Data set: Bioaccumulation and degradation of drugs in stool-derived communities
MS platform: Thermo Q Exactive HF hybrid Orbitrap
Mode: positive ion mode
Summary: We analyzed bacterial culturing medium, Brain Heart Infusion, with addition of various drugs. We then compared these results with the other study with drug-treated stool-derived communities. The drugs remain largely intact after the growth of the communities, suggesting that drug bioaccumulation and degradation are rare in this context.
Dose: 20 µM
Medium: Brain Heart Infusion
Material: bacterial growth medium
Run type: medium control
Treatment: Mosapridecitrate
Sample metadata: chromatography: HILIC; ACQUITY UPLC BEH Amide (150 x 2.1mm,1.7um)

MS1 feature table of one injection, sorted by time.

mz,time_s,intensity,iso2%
348.0705,172,1.8e6,-
679.6844,172,1.3e6,-
351.2031,172,1.2e6,-
450.2576,172,1.1e6,-
428.2142,172,1.1e6,-
319.1501,172,9.6e5,-
164.1290,172,5.2e5,-
757.3746,172,5.1e5,-
268.1655,172,4.9e5,-
427.2304,172,4.8e5,-
103.1233,172,4.5e5,-
251.6529,172,4.0e5,-
473.3088,172,3.8e5,-
252.1079,172,3.6e6,-
442.7479,172,2.1e6,-
428.2620,172,2.1e6,-
443.2182,172,1.8e6,-
559.2725,172,1.1e6,-
365.1056,172,1.0e6,-
288.2280,172,9.2e5,-
358.1722,172,8.5e5,-
485.2352,172,7.8e5,-
318.1297,172,7.4e5,-
507.2688,172,6.7e5,-
352.7267,172,6.6e5,-
369.7291,172,6.2e5,-
409.2443,172,6.1e5,-
303.1744,172,6.1e5,-
596.3769,172,5.9e5,-
488.2833,172,5.4e5,-
332.1456,172,4.4e5,-
423.2227,172,4.3e5,-
669.3565,172,4.3e5,-
405.1982,173,4.0e6,9
416.2141,173,3.4e6,-
375.2354,173,3.3e6,-
661.3314,173,3.2e6,-
600.2989,173,2.7e6,-
418.2661,173,1.9e6,-
187.1260,173,1.7e6,-
724.3154,173,1.5e6,-
384.1878,173,1.2e6,-
198.0874,173,1.1e6,-
409.2204,173,1.1e6,-
403.1823,173,9.7e5,-
300.1667,173,9.3e5,-
381.2135,173,7.8e5,-
214.6344,173,7.2e5,-
223.0748,173,6.6e5,-
325.1131,173,6.6e5,-
318.2027,173,6.5e5,-
421.1930,173,6.2e5,-
432.2820,173,4.9e5,-
529.3348,173,4.0e5,-
486.2919,173,3.7e5,-
278.6763,173,3.3e5,-
369.2498,173,4.1e6,-
414.2714,173,3.5e6,-
185.1285,173,3.2e6,-
443.7428,173,3.1e6,-
373.2448,173,2.9e6,-
294.1674,173,1.9e6,-
400.2556,173,1.7e6,-
617.6512,173,1.6e6,-
416.2620,173,1.4e6,-
398.2036,173,1.4e6,-
435.2086,173,1.2e6,-
267.1011,173,1.1e6,-
111.5591,173,1.1e6,-
174.1602,173,9.7e5,-
425.7247,173,8.8e5,-
111.5616,173,8.2e5,-
147.5873,173,7.6e5,-
422.7360,173,7.3e5,-
376.2263,173,7.0e5,-
626.3873,173,6.8e5,-
250.1657,173,6.2e5,-
313.6973,173,5.5e5,-
325.0432,173,5.3e5,-
414.2106,173,4.8e5,-
272.1970,173,4.5e5,-
349.1906,173,4.1e5,-
179.1285,173,3.7e6,-
357.2498,173,3.7e6,-
549.3035,173,3.5e6,-
402.2461,173,2.2e6,-
360.6874,173,2.2e6,-
383.2037,173,1.2e6,-
589.2831,173,1.0e6,-
489.2308,173,8.9e5,-
460.2765,173,6.6e5,-
224.6230,173,6.4e5,-
229.1546,173,6.0e5,-
68.5461,173,5.7e5,-
61.5447,173,5.7e5,-
318.6770,173,4.9e5,-
499.2991,173,4.7e5,-
474.2675,173,4.7e5,-
61.5457,173,4.3e5,-
68.5472,173,4.0e5,-
247.1784,173,3.7e5,-
250.6452,173,3.3e5,-
679.3527,174,4.5e6,-
331.2089,174,3.6e6,-
116.0344,174,3.6e6,-
348.1404,174,2.3e6,-
275.1552,174,2.3e6,-
180.0867,174,2.3e6,-
422.2505,174,2.1e6,-
374.2396,174,1.9e6,-
345.1769,174,1.7e6,-
472.2898,174,1.6e6,-
388.2556,174,1.5e6,-
413.7628,174,1.3e6,-
312.1670,174,1.3e6,-
546.2404,174,1.2e6,-
225.1235,174,1.1e6,-
462.2199,174,1.0e6,-
504.2484,174,9.4e5,-
412.2188,174,9.3e5,-
802.4462,174,9.2e5,-
455.2254,174,9.1e5,-
386.2038,174,8.4e5,-
306.1297,174,8.1e5,-
257.1608,174,7.4e5,-
521.2769,174,7.4e5,-
764.3652,174,7.2e5,-
621.8185,174,6.6e5,-
372.1880,174,6.3e5,-
547.2912,174,6.0e5,-
489.2767,174,6.0e5,-
363.2009,174,5.5e5,-
370.1723,174,5.4e5,-
548.2937,174,5.1e5,-
586.2833,174,4.5e5,-
89.0601,174,4.2e5,-
205.0820,174,4.3e6,-
338.1825,174,3.4e6,-
189.1347,174,2.9e6,-
382.6861,174,2.4e6,-
201.0870,174,1.8e6,-
631.2760,174,1.4e6,-
188.1394,174,7.8e5,-
485.7722,174,7.7e5,-
523.2255,174,6.7e5,-
406.1821,174,6.5e5,-
187.0714,174,6.4e5,-
383.1661,174,5.9e5,-
275.1350,174,5.7e5,-
323.1449,174,5.5e5,-
581.8147,174,4.9e5,-
729.0302,174,4.5e5,-
263.6347,174,4.3e5,-
346.2089,174,4.3e5,-
365.1831,174,4.2e5,-
240.0973,174,3.9e5,-
359.1563,174,3.4e5,-
310.1763,175,3.7e6,-
178.0711,175,3.5e6,-
328.1062,175,3.5e6,-
259.1401,175,3.3e6,-
646.6618,175,3.2e6,-
163.0714,175,3.0e6,-
373.1719,175,2.9e6,-
204.0980,175,2.9e6,-
74.0241,175,2.5e6,-
208.0816,175,1.2e6,-
405.7111,175,1.0e6,-
368.6978,175,8.7e5,-
545.2557,175,7.6e5,-
522.2664,175,5.5e5,-
304.6519,175,5.4e5,-
339.1399,175,5.2e5,-
392.1662,175,4.8e5,-
544.7725,175,4.3e5,-
306.6895,175,4.3e5,-
401.1781,175,4.1e5,-
350.1559,175,4.0e5,-
449.1881,175,3.7e5,-
401.7268,175,3.7e5,-
886.4152,175,3.4e5,-
235.0926,175,4.5e6,-
295.1138,175,4.1e6,-
157.1085,175,4.1e6,-
282.1184,175,3.3e6,-
324.0593,175,3.0e6,-
133.5844,175,2.2e6,-
220.0816,175,2.0e6,-
274.1035,175,1.6e6,-
192.0867,175,1.4e6,-
259.0927,175,1.3e6,-
561.2515,175,1.2e6,-
408.2095,175,1.2e6,-
112.0508,175,1.1e6,-
283.1525,175,7.5e5,-
411.1617,175,7.5e5,-
279.1188,175,6.7e5,-
222.0973,175,6.5e5,-
389.2158,175,6.2e5,-
546.2887,175,5.9e5,-
